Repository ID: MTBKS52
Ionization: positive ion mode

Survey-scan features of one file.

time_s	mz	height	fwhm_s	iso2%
233	112.015	1.0e1	10	-
234	341.139	2.1e1	4	-
235	328.035	2.2e1	2	-
235	209.153	3.9e1	2	-
235	169.976	1.2e1	3	-
235	169.047	1.0e1	3	-
236	545.040	3.7e1	4	-
236	614.907	3.2e1	4	-
236	970.632	1.2e1	3	-
236	215.128	1.2e1	4	-
237	627.156	3.4e1	3	-
237	664.571	2.6e1	2	-
237	663.067	1.8e1	4	-
237	773.229	1.1e1	5	-
237	631.144	1.0e1	4	-
237	710.064	9.1e0	5	-
237	544.026	9.1e0	5	-
238	515.141	5.2e1	3	-
238	141.960	4.3e1	13	-
238	110.017	1.1e1	17	-
239	186.960	3.5e1	7	-
239	757.217	3.0e1	5	-
239	640.264	1.7e1	4	-
239	139.986	1.1e1	3	-
239	169.971	1.0e1	4	-
240	159.967	1.0e1	5	-
240	422.161	4.3e1	4	-
243	432.278	2.4e1	4	-
243	158.006	1.2e1	4	-
243	114.971	1.0e1	6	-
243	652.805	4.8e1	3	-
244	357.118	1.8e1	3	-
244	169.979	1.2e1	5	-
244	584.120	2.9e1	3	-
245	1748.387	3.3e1	2	-
245	603.114	2.5e1	4	-
245	310.039	2.1e1	3	-
245	331.057	1.2e1	5	-
245	591.606	4.2e1	3	-
245	549.157	2.4e1	3	-
246	568.324	4.2e1	4	-
246	958.131	4.1e1	3	-
247	1294.192	4.6e1	2	-
247	1070.112	2.2e1	3	-
247	595.152	2.2e1	5	-
247	436.012	4.5e1	3	-
247	361.056	4.3e1	3	-
247	701.091	2.2e1	2	-
247	727.203	1.6e1	4	-
248	293.072	3.4e1	3	-
248	610.269	2.1e1	3	-
248	452.107	2.1e1	5	-
248	612.156	1.4e1	7	-
248	112.961	1.2e1	4	-
249	431.096	4.2e1	3	-
249	447.091	2.0e1	3	-
249	465.099	1.5e1	4	-
249	111.985	2.3e1	7	-
250	151.040	3.2e1	3	-
250	773.186	4.2e1	3	-
251	610.265	4.3e1	4	-
251	547.147	4.9e1	3	-
251	145.927	1.1e1	3	-
251	613.148	9.1e0	5	-
253	181.053	5.3e1	3	-
253	199.058	1.6e1	3	-
253	154.992	1.0e1	3	-
253	117.935	1.0e1	6	-
253	110.020	9.1e0	14	-
253	143.961	9.1e0	4	-
254	481.266	2.9e1	4	-
254	577.169	2.0e1	4	-
256	186.957	3.7e1	10	-
256	171.994	1.0e1	11	-
256	112.962	1.3e1	7	-
256	145.932	1.2e1	4	-
257	237.189	4.1e1	3	-
257	168.066	1.5e1	2	-
258	158.006	1.4e1	19	-
258	115.962	1.3e1	7	-
258	1212.318	3.5e1	2	-
258	325.042	1.9e1	6	-
258	738.070	1.8e1	2	-
259	597.414	4.5e1	3	-
259	636.231	2.1e1	4	-
259	694.097	9.1e0	3	-
259	536.225	3.1e1	3	-
260	611.142	1.1e1	4	-
260	110.015	1.1e1	5	-
263	111.985	2.0e1	5	-
263	139.986	9.1e0	4	-
264	169.979	1.3e1	3	-
264	114.971	1.4e1	10	-
265	756.180	3.4e1	4	-
265	1543.406	1.0e1	3	-
265	567.148	9.1e0	5	-
266	626.976	4.5e1	5	-
266	1465.313	4.3e1	3	-
266	771.200	2.3e1	3	-
266	759.604	2.0e1	4	-
266	801.182	4.8e1	3	-
266	1464.281	3.4e1	2	-
266	802.196	2.9e1	3	-
266	219.105	2.9e1	4	-
266	559.049	2.7e1	4	-
266	651.617	1.9e1	3	-
266	629.951	1.5e1	4	-
266	990.675	1.0e1	2	-
267	785.185	2.5e1	3	-
267	139.027	1.1e1	8	-
267	577.151	1.8e1	4	-
268	535.142	5.2e1	3	-
268	579.169	3.2e1	2	-
269	186.959	3.3e1	7	-
269	565.158	1.6e1	5	-
269	804.429	1.2e1	4	-
270	496.215	2.5e1	3	-
270	736.738	1.4e1	4	-
271	154.986	1.5e1	3	-
271	771.230	2.8e1	3	-
272	801.218	3.7e1	4	-
272	536.226	1.8e1	5	-
272	159.967	1.3e1	6	-
272	156.970	1.1e1	3	-
272	715.137	3.3e1	3	-
272	145.929	1.3e1	7	-
273	569.316	2.3e1	3	-
273	564.362	2.3e1	3	-
273	169.979	1.3e1	8	-
275	186.955	3.3e1	9	-
275	111.988	2.1e1	6	-
275	112.954	1.1e1	6	-
275	147.051	1.0e1	3	-
275	609.184	1.7e1	4	-
277	114.970	1.3e1	8	-
277	102.022	1.0e1	5	-
277	169.982	9.1e0	5	-
278	158.004	1.7e1	5	-
278	186.959	3.6e1	8	-
279	581.150	2.9e1	4	-
279	233.085	1.7e1	3	-
280	552.249	9.1e0	5	-
280	669.170	4.8e1	3	-
281	359.138	2.1e1	4	-
281	437.985	2.0e1	4	-
281	128.953	5.1e1	30	-
281	759.222	1.9e1	4	-
281	609.195	1.9e1	3	-
282	112.017	1.6e1	8	-
282	545.195	1.4e1	3	-
283	577.150	1.4e1	4	-
283	139.025	1.1e1	4	-
283	165.054	9.1e0	5	-
285	112.959	1.7e1	11	-
286	655.191	3.4e1	3	-
286	111.981	1.9e1	7	-
287	595.170	2.5e1	5	-
288	111.986	1.8e1	10	-
288	171.991	9.1e0	9	-
290	141.961	4.1e1	51	-
290	158.001	1.2e1	5	-
291	595.163	2.3e1	12	-
291	758.362	1.5e1	5	-
291	159.966	1.2e1	10	-
291	154.986	1.2e1	3	-
291	624.287	1.0e1	3	-
291	428.071	3.1e1	4	-
291	428.579	2.1e1	3	-
292	833.210	3.1e1	5	-
292	815.208	2.6e1	3	-
292	430.068	1.8e1	3	-
292	835.225	1.2e1	4	-
293	795.150	4.2e1	3	-
293	678.087	3.3e1	5	-
293	813.175	2.4e1	3	-
293	1596.322	1.7e1	3	-
293	763.193	3.5e1	4	-
293	649.086	2.7e1	4	-
293	147.049	2.5e1	5	-
293	797.667	1.9e1	4	-
294	413.068	3.5e1	3	-
294	773.949	3.0e1	4	-
294	824.625	1.7e1	3	-
294	413.564	1.4e1	3	-
294	1541.413	1.2e1	3	-
294	787.202	1.1e1	4	-
294	515.119	1.5e1	4	-
295	171.995	1.4e1	4	-
295	114.973	1.0e1	6	-
295	509.132	4.2e1	3	-
295	186.958	3.6e1	16	-
296	625.176	1.8e1	5	-
296	169.980	1.5e1	7	-
296	509.122	4.1e1	4	-
296	110.017	1.7e1	4	-
296	139.988	1.1e1	4	-
297	236.941	1.1e1	3	-
298	718.208	1.6e1	3	-
298	225.078	1.1e1	4	-
299	355.121	2.8e1	4	-
